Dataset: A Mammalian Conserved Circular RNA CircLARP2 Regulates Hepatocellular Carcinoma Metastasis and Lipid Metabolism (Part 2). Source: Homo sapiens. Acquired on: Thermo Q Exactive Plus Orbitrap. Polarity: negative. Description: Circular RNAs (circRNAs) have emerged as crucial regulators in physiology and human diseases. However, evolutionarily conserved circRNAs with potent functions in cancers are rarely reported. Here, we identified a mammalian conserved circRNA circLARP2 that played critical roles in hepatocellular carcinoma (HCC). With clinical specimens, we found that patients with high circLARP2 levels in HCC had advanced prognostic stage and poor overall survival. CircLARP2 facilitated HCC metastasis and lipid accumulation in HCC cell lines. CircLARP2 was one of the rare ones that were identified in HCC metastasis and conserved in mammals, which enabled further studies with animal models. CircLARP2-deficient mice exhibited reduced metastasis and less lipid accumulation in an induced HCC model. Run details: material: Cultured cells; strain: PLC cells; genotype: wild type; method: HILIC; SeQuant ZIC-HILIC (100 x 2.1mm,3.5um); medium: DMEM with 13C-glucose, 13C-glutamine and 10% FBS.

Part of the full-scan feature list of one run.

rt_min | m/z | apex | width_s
9.61 | 729.568 | 5.0e5 | 3
9.61 | 731.574 | 4.8e5 | 3
9.61 | 728.565 | 3.9e5 | 3
9.61 | 730.571 | 3.9e5 | 3
9.61 | 725.555 | 2.1e5 | 3
9.62 | 726.558 | 3.1e5 | 3
9.62 | 724.552 | 1.7e5 | 3
9.62 | 727.561 | 3.5e5 | 3
9.62 | 818.591 | 1.9e5 | 4
9.63 | 581.526 | 2.1e5 | 3
9.64 | 821.602 | 1.9e5 | 3
9.64 | 775.598 | 5.6e5 | 3
9.65 | 518.385 | 3.2e5 | 2
9.65 | 724.528 | 2.5e5 | 3
9.66 | 131.944 | 1.8e5 | 9
9.67 | 814.597 | 4.9e5 | 3
9.67 | 792.555 | 3.5e5 | 3
9.69 | 856.569 | 2.4e5 | 3
9.69 | 584.526 | 2.2e5 | 2
9.69 | 800.622 | 1.7e5 | 3
9.72 | 762.563 | 2.3e5 | 3
9.73 | 753.554 | 6.0e5 | 3
9.73 | 821.602 | 3.6e5 | 3
9.73 | 818.592 | 2.9e5 | 3
9.73 | 831.635 | 2.1e5 | 3
9.74 | 818.532 | 2.2e5 | 3
9.76 | 248.960 | 2.5e5 | 3
9.77 | 816.613 | 5.2e5 | 3
9.77 | 819.624 | 3.0e5 | 3
9.79 | 858.584 | 2.2e5 | 5
9.79 | 793.607 | 6.9e5 | 4
9.79 | 803.641 | 4.6e5 | 4
9.79 | 807.654 | 3.6e5 | 4
9.79 | 801.634 | 2.9e5 | 4
9.79 | 802.637 | 2.7e5 | 4
9.79 | 800.631 | 1.8e5 | 4
9.83 | 726.545 | 7.0e5 | 4
9.83 | 764.582 | 2.9e5 | 3
9.83 | 729.555 | 2.4e5 | 4
9.83 | 777.625 | 1.7e5 | 3
9.85 | 703.539 | 5.4e5 | 3
9.85 | 131.944 | 3.4e5 | 6
9.85 | 159.975 | 2.7e5 | 6
9.85 | 715.579 | 2.4e5 | 3
9.85 | 714.576 | 2.4e5 | 3
9.85 | 713.572 | 2.3e5 | 3
9.85 | 712.569 | 1.9e5 | 3
9.85 | 711.566 | 1.8e5 | 3
9.86 | 768.517 | 4.7e5 | 3
9.86 | 121.029 | 2.1e5 | 14
9.86 | 132.868 | 1.8e5 | 6
9.87 | 116.928 | 8.3e5 | 6
9.87 | 102.932 | 5.4e5 | 6
9.87 | 198.931 | 1.9e5 | 3
9.87 | 248.960 | 9.4e5 | 3
9.87 | 316.948 | 5.8e5 | 3
9.87 | 180.973 | 4.8e5 | 4
9.87 | 384.935 | 2.2e5 | 3
9.88 | 395.389 | 4.6e5 | 3
9.91 | 610.541 | 6.3e5 | 2
9.91 | 863.640 | 6.2e5 | 3
9.91 | 861.633 | 5.3e5 | 3
9.91 | 858.623 | 4.8e5 | 3
9.91 | 622.582 | 1.7e5 | 2
9.91 | 875.680 | 1.7e5 | 3
9.95 | 832.608 | 7.5e5 | 5
9.95 | 835.618 | 6.2e5 | 4
9.95 | 847.658 | 5.0e5 | 5
9.95 | 846.655 | 4.3e5 | 4
9.95 | 845.651 | 4.1e5 | 5
9.95 | 844.648 | 3.6e5 | 5
9.95 | 851.671 | 3.3e5 | 5
9.95 | 843.645 | 2.4e5 | 5
9.95 | 842.641 | 2.3e5 | 5
10.00 | 806.592 | 3.0e5 | 3
10.03 | 132.868 | 2.6e5 | 3
10.04 | 116.921 | 7.6e5 | 5
10.04 | 117.919 | 2.0e5 | 4
10.05 | 132.868 | 3.0e5 | 3
10.06 | 118.030 | 2.8e5 | 9
10.06 | 173.962 | 1.7e5 | 18
10.06 | 162.893 | 1.7e5 | 4
10.08 | 855.660 | 6.4e5 | 3
10.08 | 923.648 | 2.4e5 | 3
10.08 | 859.672 | 2.0e5 | 3
10.09 | 116.921 | 7.7e5 | 2
10.11 | 746.562 | 3.0e5 | 4
10.11 | 757.599 | 1.7e5 | 3
10.12 | 747.565 | 3.8e5 | 3
10.12 | 117.919 | 2.7e5 | 8
10.12 | 642.531 | 1.7e5 | 3
10.12 | 744.555 | 1.0e6 | 4
10.12 | 812.543 | 3.3e5 | 4
10.12 | 132.868 | 3.1e5 | 3
10.12 | 756.595 | 2.0e5 | 3
10.12 | 758.602 | 2.0e5 | 3
10.12 | 759.605 | 1.9e5 | 3
10.12 | 761.612 | 1.7e5 | 4
10.13 | 116.921 | 1.1e6 | 6
10.13 | 829.644 | 3.7e5 | 3
10.14 | 217.952 | 2.7e5 | 18
10.14 | 245.983 | 1.8e5 | 17
10.15 | 148.061 | 5.2e5 | 15
10.17 | 803.629 | 2.3e5 | 3
10.19 | 884.600 | 2.9e5 | 3
10.19 | 816.613 | 7.1e5 | 3
10.19 | 609.557 | 3.9e5 | 3
10.20 | 885.603 | 1.8e5 | 3
10.21 | 102.938 | 2.0e5 | 12
10.22 | 102.957 | 2.7e5 | 7
10.24 | 113.989 | 2.7e5 | 8
10.25 | 117.919 | 3.3e5 | 3
10.25 | 102.938 | 3.0e5 | 6
10.25 | 160.892 | 1.7e5 | 9
10.25 | 148.061 | 5.0e5 | 3
10.26 | 118.030 | 3.5e5 | 10
10.26 | 792.860 | 3.3e5 | 4
10.26 | 656.885 | 1.0e6 | 4
10.26 | 724.873 | 6.2e5 | 4
10.26 | 132.868 | 5.1e5 | 7
10.26 | 117.919 | 4.2e5 | 23
10.26 | 578.869 | 3.5e5 | 4
10.26 | 156.981 | 3.1e5 | 23
10.26 | 200.859 | 2.7e5 | 5
10.26 | 646.856 | 2.2e5 | 4
10.26 | 860.848 | 1.7e5 | 4
10.27 | 510.881 | 4.0e5 | 4
10.27 | 714.844 | 1.7e5 | 3
10.30 | 391.288 | 2.6e5 | 16
10.30 | 889.572 | 1.9e5 | 6
10.31 | 818.629 | 6.7e5 | 3
10.31 | 148.061 | 5.8e5 | 4
10.31 | 132.868 | 4.8e5 | 2
10.31 | 821.638 | 4.1e5 | 3
10.31 | 886.616 | 3.5e5 | 2
10.31 | 887.565 | 2.8e5 | 19
10.31 | 889.625 | 2.0e5 | 3
10.31 | 833.679 | 1.9e5 | 3
10.31 | 954.602 | 1.8e5 | 2
10.31 | 831.673 | 1.7e5 | 2
10.33 | 120.066 | 1.8e5 | 33
10.35 | 792.612 | 1.8e5 | 3
10.35 | 132.868 | 4.5e5 | 3
10.35 | 843.660 | 2.7e5 | 3
10.37 | 690.604 | 5.1e5 | 3
10.37 | 776.551 | 2.0e5 | 3
10.38 | 694.618 | 2.9e5 | 3
10.39 | 102.957 | 5.0e5 | 11
10.39 | 728.560 | 2.7e5 | 4
10.43 | 129.976 | 3.8e5 | 15
10.45 | 664.589 | 2.1e5 | 3
10.45 | 134.047 | 2.1e5 | 19
10.46 | 102.957 | 5.8e5 | 3
10.46 | 121.029 | 3.8e5 | 36
10.46 | 161.045 | 2.4e5 | 26
10.47 | 148.061 | 6.1e5 | 12
10.49 | 423.421 | 2.7e5 | 3
10.50 | 102.957 | 5.2e5 | 3
10.52 | 102.938 | 3.3e5 | 18
10.52 | 159.975 | 6.9e5 | 31
10.52 | 132.868 | 6.2e5 | 8
10.52 | 118.030 | 4.4e5 | 18
10.52 | 128.950 | 4.1e5 | 13
10.54 | 444.891 | 3.2e5 | 6
10.54 | 312.909 | 2.7e5 | 6
10.54 | 860.693 | 2.7e5 | 2
10.54 | 113.926 | 2.2e5 | 30
10.54 | 888.568 | 2.0e5 | 7
10.54 | 742.831 | 1.7e5 | 6
10.54 | 996.822 | 1.7e5 | 6
10.55 | 402.894 | 8.1e5 | 8
10.55 | 578.869 | 7.9e5 | 6
10.55 | 470.881 | 5.5e5 | 6
10.55 | 606.856 | 3.7e5 | 6
10.55 | 928.835 | 3.3e5 | 5
10.55 | 424.928 | 3.0e5 | 6
10.55 | 288.953 | 2.9e5 | 7
10.55 | 674.843 | 2.7e5 | 6
10.55 | 537.900 | 2.5e5 | 6
10.55 | 725.876 | 2.5e5 | 3
10.55 | 454.927 | 2.3e5 | 6
10.55 | 249.041 | 2.1e5 | 11
10.55 | 648.853 | 2.1e5 | 7
10.55 | 605.888 | 2.0e5 | 6
10.56 | 318.952 | 2.9e5 | 8
10.56 | 850.819 | 2.1e5 | 6
10.56 | 132.923 | 2.0e5 | 16
10.57 | 521.913 | 5.5e5 | 6
10.57 | 197.963 | 2.1e5 | 6
10.57 | 498.913 | 2.0e5 | 6
10.57 | 294.950 | 1.8e5 | 6
10.57 | 334.906 | 9.2e5 | 8
10.57 | 792.860 | 9.1e5 | 5
10.57 | 453.926 | 6.0e5 | 7
10.57 | 266.919 | 5.8e5 | 15
10.57 | 132.868 | 5.5e5 | 2
10.57 | 240.929 | 4.9e5 | 7
10.57 | 284.877 | 4.0e5 | 6
10.57 | 222.841 | 3.3e5 | 6
10.57 | 782.831 | 3.2e5 | 6
